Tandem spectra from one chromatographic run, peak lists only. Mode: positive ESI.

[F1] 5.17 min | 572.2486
197.1319|0.33
516.1868|0.32
534.1952|0.46
535.2126|0.29
536.2368|0.29
553.1990|0.37
554.2142|0.40
554.2486|1.00
555.2248|0.28
570.2261|0.29

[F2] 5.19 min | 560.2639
129.0990|0.18
169.0979|0.16
300.1265|0.17
465.2119|0.17
518.2456|0.16
521.2148|0.21
544.2808|0.21
557.2656|0.17
558.2391|0.22
560.2607|1.00

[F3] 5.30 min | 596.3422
343.1643|0.36
344.1708|1.00
345.1759|0.55
346.1781|0.10
468.2452|0.17
469.2517|0.17
470.2615|0.32
471.2643|0.09
593.3312|0.19
594.3336|0.26

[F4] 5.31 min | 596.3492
343.1646|0.40
344.1713|1.00
345.1768|0.55
346.1801|0.11
468.2474|0.14
469.2515|0.19
470.2626|0.43
471.2666|0.12
593.3310|0.19
594.3329|0.22

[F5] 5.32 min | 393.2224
145.0984|0.18
169.1003|0.17
171.1142|0.33
173.1289|0.16
300.9774|0.15
375.2076|0.42
376.2171|0.26
390.2626|0.18
391.2150|0.17
393.2186|1.00

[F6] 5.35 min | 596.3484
343.1634|0.45
344.1714|1.00
345.1762|0.82
468.2476|0.15
469.2530|0.22
470.2620|0.58
471.2670|0.16
593.3294|0.36
594.3320|0.29
596.3502|0.16

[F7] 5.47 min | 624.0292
331.9532|0.02
393.9712|0.02
413.9769|0.02
477.9885|0.04
540.0048|0.12
558.0164|0.04
622.0289|1.00
624.0308|0.02

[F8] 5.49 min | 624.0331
393.9711|0.04
413.9753|0.03
415.9721|0.02
455.9879|0.03
475.9932|0.03
477.9892|0.05
540.0069|0.15
558.0153|0.05
622.0289|1.00
624.0343|0.03

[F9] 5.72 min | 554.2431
136.0709|0.06
500.2201|0.06
511.2995|0.09
512.3000|0.05
518.2256|0.06
534.3981|0.07
536.2370|0.21
551.4033|0.14
552.4028|0.11
554.2451|1.00

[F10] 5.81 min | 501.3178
120.0810|0.67
145.0989|0.62
147.1133|0.67
173.1332|0.95
175.1459|0.76
187.1430|1.00
201.1615|0.80
229.1532|0.66
371.2564|0.62
499.2796|0.68

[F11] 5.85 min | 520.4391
145.1009|0.35
157.1005|0.47
159.1142|0.58
161.1291|0.39
175.1472|0.69
187.1475|0.37
203.1411|0.49
411.2882|0.42
455.3137|0.51
520.4422|1.00

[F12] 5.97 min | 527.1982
133.0862|0.30
331.0723|0.33
355.2589|0.53
393.2044|0.41
411.2174|1.00
429.2325|0.85
430.2304|0.57
447.2444|0.62
525.2974|0.38
527.2033|0.77

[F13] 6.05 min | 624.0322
393.9688|0.02
413.9755|0.02
415.9708|0.03
455.9857|0.02
475.9930|0.03
477.9891|0.05
540.0073|0.13
558.0164|0.04
622.0291|1.00
624.0312|0.03

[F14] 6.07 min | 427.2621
149.1299|0.28
159.1159|0.24
171.1135|0.21
173.1332|0.19
213.1584|0.19
279.2122|0.24
351.0854|0.22
354.2450|0.19
355.2616|0.19
427.2591|1.00

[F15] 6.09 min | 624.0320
393.9699|0.04
413.9758|0.03
455.9871|0.03
475.9926|0.03
477.9895|0.05
540.0046|0.15
541.0072|0.02
558.0132|0.04
622.0292|1.00
624.0333|0.02

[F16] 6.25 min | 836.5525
355.2617|0.11
356.2634|0.05
373.2738|0.07
429.2555|0.05
431.2747|1.00
432.2789|0.17
632.4102|0.31
632.9117|0.22
633.4121|0.13
633.9123|0.06

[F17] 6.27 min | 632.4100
145.1005|0.20
159.1145|0.24
315.1729|0.18
355.2625|1.00
373.2736|0.27
431.2714|0.41
432.2845|0.19
447.2383|0.38
465.2442|0.35
632.4090|0.46

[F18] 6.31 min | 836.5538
355.2620|0.25
356.2664|0.08
373.2723|0.15
429.2598|0.61
430.2641|0.18
431.2748|1.00
432.2775|0.16
447.2689|0.07
632.4103|0.12
632.9094|0.07

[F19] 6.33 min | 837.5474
355.2620|0.12
356.2672|0.05
373.2746|0.09
429.2597|0.88
430.2620|0.33
431.2747|1.00
432.2776|0.16
447.2681|0.12
448.2716|0.04
632.9112|0.04

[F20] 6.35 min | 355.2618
105.0699|0.67
143.0848|0.99
145.1007|1.00
147.1167|0.94
157.1003|0.93
183.1147|0.72
185.1301|0.89
199.1459|0.68
213.1645|0.67
245.1513|0.67

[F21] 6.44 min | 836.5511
355.2628|0.03
373.2728|0.03
429.2583|0.07
430.2630|0.03
431.2763|1.00
432.2798|0.17
632.4109|0.33
632.9131|0.28
633.4138|0.10
633.9138|0.04

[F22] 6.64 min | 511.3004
161.1309|0.16
187.1516|0.08
233.1431|0.09
352.1732|0.08
413.2674|0.09
464.2423|0.08
465.2523|0.11
467.2406|0.08
509.3213|0.53
511.3009|1.00

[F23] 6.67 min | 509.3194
171.1136|0.25
175.1449|0.19
355.2651|0.30
411.2262|0.29
413.2604|0.33
439.3118|0.17
445.2195|0.21
447.2415|0.21
465.2505|0.22
509.3195|1.00

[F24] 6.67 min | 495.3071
105.0707|0.21
169.0953|0.22
170.1035|0.27
233.1974|0.21
337.2512|0.24
355.2643|0.21
433.2222|0.20
444.7668|0.21
465.2429|0.31
495.3017|1.00

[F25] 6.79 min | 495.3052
175.1462|0.11
187.1505|0.15
231.1600|0.10
233.2032|0.18
355.2596|0.15
417.2314|0.10
438.3571|0.10
447.2450|0.19
447.8672|0.11
495.3088|1.00

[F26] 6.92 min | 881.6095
159.1148|0.09
337.2524|0.12
355.2644|1.00
356.2632|0.33
373.2723|0.50
374.2791|0.22
431.2742|0.18
455.3088|0.10
473.3219|0.09
475.3220|0.08

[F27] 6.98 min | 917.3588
129.1016|0.08
177.0518|0.07
413.2655|0.37
414.2726|0.21
415.2801|0.12
431.2755|0.13
509.2574|0.08
525.3139|0.12
527.3632|0.07
917.3596|1.00

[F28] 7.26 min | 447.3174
173.1306|0.06
199.1502|0.07
201.1623|0.07
212.1535|0.05
253.1950|0.06
365.1479|0.05
428.2789|0.05
429.3087|0.07
445.3057|0.12
447.3175|1.00

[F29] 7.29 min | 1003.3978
355.2594|0.07
439.3178|0.08
467.3034|0.07
540.8942|0.05
622.0308|0.05
742.9355|0.06
800.4004|0.06
937.4734|0.05
965.4724|0.06
1003.3946|1.00

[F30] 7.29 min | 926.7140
136.0745|0.05
270.0992|0.05
308.1252|0.07
531.2635|0.04
616.6371|0.04
618.6205|0.04
687.1726|0.04
766.4501|0.04
924.6880|0.04
926.7188|1.00

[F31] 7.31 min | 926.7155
395.2124|0.05
594.0014|0.05
710.3885|0.05
782.0666|0.05
805.3517|0.05
813.3406|0.06
818.0869|0.05
889.5837|0.05
924.6951|0.06
926.7164|1.00

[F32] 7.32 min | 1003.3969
120.0820|0.12
306.1649|0.09
357.2765|0.11
370.1929|0.09
421.3099|0.10
455.3008|0.10
470.1343|0.10
846.2001|0.09
1001.3814|0.15
1003.3950|1.00

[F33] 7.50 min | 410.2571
145.0975|0.41
147.1100|0.51
161.1294|0.40
215.1760|0.32
271.2268|0.57
309.2585|0.87
310.2590|0.41
337.2526|0.62
355.2630|1.00
401.2478|0.37

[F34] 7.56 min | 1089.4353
105.0688|0.09
205.0895|0.08
213.1607|0.10
215.1295|0.08
243.1305|0.09
329.1143|0.08
459.7368|0.08
697.2106|0.08
1047.6215|0.09
1089.4308|1.00

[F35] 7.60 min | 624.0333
331.9506|0.02
393.9687|0.03
455.9869|0.03
475.9899|0.03
477.9889|0.06
540.0056|0.13
541.0070|0.03
558.0158|0.05
622.0286|1.00
624.0331|0.03

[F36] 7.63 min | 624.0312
331.9549|0.02
393.9684|0.03
413.9743|0.02
455.9861|0.02
475.9966|0.04
477.9908|0.04
540.0063|0.13
558.0164|0.06
622.0294|1.00
624.0305|0.03

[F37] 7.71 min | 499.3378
121.1020|0.17
159.1152|0.19
211.1490|0.17
233.1516|0.25
313.2124|0.17
413.2550|0.17
437.3048|0.20
483.3233|0.21
497.3271|0.20
499.3377|1.00

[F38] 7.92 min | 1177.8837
339.2681|0.09
357.2807|1.00
358.2825|0.40
359.2850|0.04
375.2895|0.24
376.2925|0.06
393.2990|0.03
767.5784|0.04
785.5921|0.22
786.5950|0.10

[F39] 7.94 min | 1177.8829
339.2681|0.06
357.2805|1.00
358.2825|0.28
359.2849|0.03
375.2895|0.17
376.2921|0.05
393.2992|0.02
767.5793|0.02
785.5922|0.12
786.5945|0.05

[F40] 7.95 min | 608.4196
357.2781|1.00
358.2811|0.32
413.2365|0.12
429.2270|0.07
431.2482|0.39
432.2480|0.10
447.2430|0.11
449.2557|0.40
450.2605|0.10
467.2698|0.14

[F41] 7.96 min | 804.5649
357.2783|0.25
358.2801|0.07
413.2654|0.26
414.2677|0.07
415.2820|1.00
416.2847|0.15
431.2485|0.03
433.2916|0.10
608.4182|0.10
608.9213|0.07

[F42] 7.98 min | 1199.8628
413.2655|0.04
415.2821|1.00
416.2852|0.30
417.2864|0.04
433.2912|0.09
434.2945|0.02
807.5710|0.17
808.5736|0.09
809.5793|0.03

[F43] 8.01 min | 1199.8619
413.2653|0.06
415.2816|1.00
416.2840|0.24
417.2863|0.03
433.2927|0.09
434.2948|0.02
807.5715|0.15
808.5755|0.08
809.5820|0.03

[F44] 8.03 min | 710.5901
282.2768|0.08
283.2818|0.04
300.2884|0.16
301.2901|0.03
318.2990|1.00
319.3019|0.24
320.3047|0.03

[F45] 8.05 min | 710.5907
282.2785|0.10
283.2814|0.03
300.2882|0.16
301.2910|0.04
318.2994|1.00
319.3018|0.26

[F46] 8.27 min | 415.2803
119.0850|0.19
133.0665|0.22
136.9292|0.17
163.1481|0.17
184.0723|0.19
187.1519|0.15
357.2801|0.21
395.2864|0.18
413.2580|0.23
415.2809|1.00

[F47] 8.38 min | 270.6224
102.9257|0.09
118.9204|0.24
135.0122|0.07
136.9305|1.00
138.9346|0.08
154.9414|0.64
172.9532|0.16
174.9466|0.09
192.9559|0.38
210.9677|0.15

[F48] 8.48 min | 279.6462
104.1067|0.39
112.9909|0.37
118.9204|0.35
124.9992|0.31
136.9301|0.57
162.9459|0.53
180.9566|0.47
184.0723|1.00
192.9570|0.27
198.9667|0.27

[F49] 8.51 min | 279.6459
104.1083|0.28
112.9896|0.30
118.9210|0.30
125.0000|0.24
136.9302|0.71
154.9414|0.24
162.9452|0.34
184.0727|1.00
185.0732|0.20
192.9562|0.26

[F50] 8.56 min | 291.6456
104.1073|0.46
118.9196|0.31
136.9310|0.56
154.9413|0.34
162.9456|0.47
166.0668|0.30
180.9561|0.31
184.0723|1.00
192.9566|0.26
210.9680|0.28

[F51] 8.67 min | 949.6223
104.1067|0.09
184.0724|0.21
478.3264|0.05
496.3383|1.00
497.3412|0.31
498.3446|0.05

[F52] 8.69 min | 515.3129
104.1070|0.41
146.9814|0.18
162.9466|0.05
184.0720|0.05
313.2729|0.26
459.2477|1.00
460.2505|0.09
478.3279|0.11
485.7746|0.04
515.3090|0.04

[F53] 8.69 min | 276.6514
104.1067|0.32
112.0183|0.23
124.9979|0.21
135.9250|0.23
154.9407|0.21
162.9459|0.41
180.9545|0.26
184.0730|1.00
192.9564|0.32
198.9704|0.20

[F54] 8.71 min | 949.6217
104.1063|0.12
184.0728|0.21
459.2517|0.02
478.3291|0.07
496.3385|1.00
497.3411|0.31
498.3477|0.05
518.3192|0.12
519.3227|0.02

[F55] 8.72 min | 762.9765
104.1066|1.00
184.0722|0.58
459.2478|0.41
478.3279|0.35
496.3363|0.45
515.3110|0.47
515.8146|0.35
518.3195|0.49
519.3217|0.20
762.9875|0.22

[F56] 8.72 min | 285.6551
104.1071|0.50
112.9910|0.82
118.9198|0.26
136.9323|0.74
154.9422|0.23
162.9450|0.67
166.0621|0.23
180.9552|0.30
184.0723|1.00
210.9660|0.25

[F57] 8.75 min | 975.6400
104.1075|0.27
184.0713|0.24
459.2500|0.19
460.2504|0.07
478.3303|0.06
496.3378|1.00
497.3420|0.24
518.3210|0.70
519.3229|0.18
520.3270|0.09

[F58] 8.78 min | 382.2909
112.9902|0.05
133.0614|0.10
151.1021|0.04
184.0715|0.14
195.0642|0.05
226.0148|0.04
279.2190|0.04
288.2771|0.04
346.2655|0.04
382.2913|1.00

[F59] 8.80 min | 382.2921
111.0388|0.07
123.0604|0.07
133.0640|0.16
151.0876|0.07
184.0707|0.10
194.0065|0.07
278.2852|0.08
337.2173|0.10
340.1157|0.07
382.2913|1.00

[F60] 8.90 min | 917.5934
104.1057|0.24
339.2883|1.00
340.2931|0.36
419.2578|0.21
438.2965|0.80
439.3016|0.25
462.2983|0.29
480.3074|0.91
481.3104|0.26
482.3568|0.23

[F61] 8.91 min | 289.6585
104.1058|0.31
136.9306|0.58
162.9453|0.37
180.9090|0.34
184.0729|1.00
196.9240|0.27
198.9657|0.26
237.9902|0.27
256.0032|0.27
256.0252|0.36

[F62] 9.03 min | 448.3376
105.0674|0.19
109.0985|0.16
121.0998|0.21
131.0801|0.20
133.1027|0.26
135.1163|0.16
143.0832|0.18
145.1009|0.19
184.0683|0.18
448.3395|1.00

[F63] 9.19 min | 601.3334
95.0855|0.04
98.9841|0.04
155.0110|0.21
173.0192|0.04
184.0724|0.55
185.0735|0.05
335.0700|0.04
341.3032|1.00
342.3073|0.19
343.3098|0.05

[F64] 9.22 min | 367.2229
117.0689|0.63
122.0908|1.00
143.0821|0.63
160.1134|0.62
173.1181|0.66
186.1277|0.58
188.1388|0.81
216.1758|0.75
239.1776|0.63
288.2062|0.64

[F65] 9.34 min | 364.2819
95.0871|0.14
119.0895|0.14
154.9419|0.15
175.1490|0.13
239.1239|0.17
257.1409|0.16
275.1527|0.23
293.0956|0.13
307.2633|0.13
364.2784|1.00

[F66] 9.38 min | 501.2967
136.9294|0.10
192.9561|0.09
290.9324|0.12
308.9457|0.12
341.3042|0.45
443.2523|0.10
459.2178|0.11
461.2620|1.00
477.2272|0.24
495.2363|0.09

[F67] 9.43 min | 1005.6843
104.1071|0.09
184.0725|0.19
341.3036|0.02
482.3200|0.03
506.3614|0.06
524.3699|1.00
525.3724|0.31
526.3738|0.04
546.3530|0.05

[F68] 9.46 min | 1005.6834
104.1066|0.13
184.0722|0.17
482.3228|0.03
487.2789|0.07
506.3587|0.04
524.3696|1.00
525.3730|0.31
526.3765|0.04
546.3505|0.20
547.3552|0.09

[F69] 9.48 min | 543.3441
104.1073|0.23
146.9808|0.18
184.0721|0.06
341.3046|0.22
443.2505|0.03
477.2270|0.04
487.2786|1.00
488.2802|0.09
506.3587|0.04
543.3401|0.03

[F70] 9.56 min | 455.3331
105.0708|0.21
107.0796|0.19
173.1299|0.36
184.0718|0.37
189.1596|0.29
199.1501|0.23
201.1586|0.19
203.1771|0.27
313.2725|0.22
455.3305|1.00

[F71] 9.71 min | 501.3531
119.0845|0.07
129.0500|0.06
161.1325|0.05
184.0751|0.09
267.2094|0.05
330.2789|0.06
439.2778|0.06
461.2622|0.11
479.2505|0.06
501.3510|1.00

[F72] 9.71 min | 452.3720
144.0988|0.28
184.0696|0.18
227.1684|0.14
280.2951|0.15
313.2638|0.20
317.1776|0.20
321.2070|0.14
341.2446|0.14
415.3153|0.17
452.3682|1.00

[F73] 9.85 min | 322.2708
112.9904|0.21
146.0679|0.29
161.1288|0.28
191.1068|0.24
232.1479|0.85
241.1525|0.21
250.1564|1.00
262.1614|0.27
271.1721|0.21
288.6814|0.33

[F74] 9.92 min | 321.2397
121.0984|0.20
157.1033|0.21
184.0690|0.18
189.1605|0.18
232.1484|0.23
241.1552|0.32
250.1552|0.50
280.1778|0.20
288.6811|0.29
321.2390|1.00

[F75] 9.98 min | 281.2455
136.9302|0.54
214.1008|0.31
215.1089|0.43
221.1064|0.36
222.1139|1.00
223.1196|0.29
229.1224|0.50
231.1173|0.33
243.1207|0.44
252.1248|0.50

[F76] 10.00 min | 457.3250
159.1144|0.21
173.1071|0.14
187.1001|0.13
201.1673|0.17
281.1791|0.13
302.2258|0.15
338.2156|0.15
370.1509|0.13
455.3142|0.19
457.3257|1.00

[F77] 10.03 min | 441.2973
95.0832|0.06
98.9880|0.06
137.1296|0.06
139.1151|0.06
147.1128|0.06
177.1681|0.06
201.1665|0.06
203.1771|0.06
337.1999|0.09
441.2970|1.00

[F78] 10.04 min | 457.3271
109.1012|0.19
161.1603|0.15
184.0697|0.30
203.1771|0.18
269.2392|0.15
319.1901|0.18
337.2040|0.16
391.2309|0.14
455.3147|0.16
457.3264|1.00

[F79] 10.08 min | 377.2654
123.0445|0.30
131.0021|0.38
133.0990|0.23
137.0585|0.20
319.1906|0.42
320.1926|0.22
321.1946|0.22
321.2229|0.23
337.1997|0.28
377.2653|1.00

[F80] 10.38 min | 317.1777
95.0851|0.18
97.9666|0.13
111.9844|0.09
135.1252|0.14
141.0671|0.15
158.0250|0.09
261.1158|0.11
275.7348|0.09
287.1800|0.11
317.1782|1.00

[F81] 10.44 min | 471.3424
107.0878|0.10
109.0986|0.12
173.0564|0.10
301.2021|0.10
318.1840|0.10
321.2749|0.24
328.2244|0.10
331.2150|0.13
469.3606|0.14
471.3411|1.00

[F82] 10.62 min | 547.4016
184.0717|0.06
293.1781|0.84
294.1804|0.18
295.1991|0.05
311.1884|1.00
312.1906|0.23
329.1979|0.37
330.2040|0.11
487.2746|0.05
545.4030|0.05

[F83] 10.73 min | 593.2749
104.1083|0.07
184.0721|0.18
376.2726|0.05
460.2204|0.05
461.2282|0.06
505.2193|0.06
533.2511|0.25
534.2555|0.11
591.2654|0.07
593.2734|1.00

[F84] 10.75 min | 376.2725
112.0277|0.21
131.0011|0.33
198.1229|0.11
223.0475|0.33
244.1487|0.20
321.2096|0.75
322.2128|0.18
339.2193|1.00
340.2211|0.20
357.2291|0.19

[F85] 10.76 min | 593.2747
104.1064|0.07
184.0729|0.24
244.1463|0.07
321.2081|0.07
339.2174|0.07
376.7752|0.06
533.2571|0.18
534.2551|0.08
565.2708|0.06
593.2733|1.00

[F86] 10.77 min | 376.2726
112.0283|0.29
131.0014|0.56
149.0111|0.13
223.0471|0.38
321.2093|1.00
322.2141|0.32
339.2184|0.95
340.2244|0.33
357.2281|0.20
376.2750|0.14

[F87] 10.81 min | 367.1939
97.9677|0.09
105.0019|0.10
109.1003|0.13
117.0676|0.07
121.0984|0.07
145.1020|0.09
161.1362|0.07
177.1623|0.07
219.0668|0.07
367.1939|1.00

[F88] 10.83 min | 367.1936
105.0015|0.08
119.0154|0.09
143.0822|0.11
145.0312|0.08
149.1318|0.06
191.0396|0.12
201.0863|0.06
219.0678|0.07
365.1771|0.06
367.1928|1.00

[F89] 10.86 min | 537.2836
142.0267|0.10
376.2729|0.07
397.3673|0.28
398.3680|0.10
435.2541|0.11
507.2674|0.12
509.2851|0.14
510.2906|0.08
535.2696|0.83
537.2839|1.00

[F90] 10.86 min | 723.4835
184.0726|0.09
367.1945|1.00
367.2808|0.07
368.1981|0.31
368.2849|0.05
369.1957|0.07
373.2134|0.07
379.2758|0.18
509.2892|0.05
721.4634|0.07

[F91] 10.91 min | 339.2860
167.0129|0.20
170.9943|0.17
176.9879|0.19
184.9845|0.15
185.0082|0.20
189.0060|0.16
319.1927|0.79
320.1982|0.28
337.2037|1.00
339.2859|0.40

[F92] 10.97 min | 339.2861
140.9865|0.19
158.9749|0.21
170.9941|0.39
185.0099|0.31
198.9999|0.23
225.0405|0.18
319.1936|1.00
320.1977|0.40
337.2043|0.81
339.2841|0.21

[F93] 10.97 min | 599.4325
104.1068|0.23
146.9805|0.11
319.1931|0.45
320.1990|0.10
337.2034|0.60
338.2076|0.13
355.2161|0.04
397.3646|0.11
543.3400|1.00
544.3446|0.18

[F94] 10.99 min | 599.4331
104.1073|0.24
146.9812|0.18
319.1928|0.60
320.1971|0.12
337.2049|0.65
338.2075|0.16
355.2142|0.05
397.3645|0.12
543.3415|1.00
544.3439|0.13

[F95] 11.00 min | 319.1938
95.0806|0.16
101.0624|0.13
119.0857|0.12
147.1193|0.21
165.1258|0.14
221.0834|0.12
241.1142|0.16
257.1011|0.17
271.1273|0.13
319.1922|1.00

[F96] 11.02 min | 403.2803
279.1310|0.16
319.1947|0.58
320.2005|0.11
321.2073|0.17
337.2042|0.55
338.2105|0.11
344.1971|0.12
355.2145|0.13
357.2356|0.11
403.2808|1.00

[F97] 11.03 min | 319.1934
97.9633|0.18
105.0688|0.20
110.9744|0.38
128.9875|0.26
133.1035|0.23
137.0981|0.22
146.9931|0.15
147.1120|0.23
194.0593|0.19
319.1923|1.00

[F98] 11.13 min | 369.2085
97.0652|0.16
99.9729|0.16
107.0158|0.15
147.1161|0.20
189.1612|0.25
259.0963|0.19
297.9805|0.15
311.2913|0.16
337.2072|0.29
369.2074|1.00

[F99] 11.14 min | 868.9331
184.0733|0.46
186.0751|0.20
204.0867|0.22
467.7970|0.27
569.3376|0.21
650.3549|1.00
650.8577|0.51
651.3615|0.29
723.3856|0.65
868.9224|0.29

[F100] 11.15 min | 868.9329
184.0718|0.45
186.0738|0.25
204.0867|0.21
467.7874|0.28
569.8306|0.23
650.3571|1.00
650.8631|0.72
651.3620|0.40
723.3871|0.44
723.8843|0.42

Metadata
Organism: Mus musculus
Mass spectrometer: maXis
Preparation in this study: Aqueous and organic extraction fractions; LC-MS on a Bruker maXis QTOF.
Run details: extract: aqueous
Data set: Mouse dataset
MassIVE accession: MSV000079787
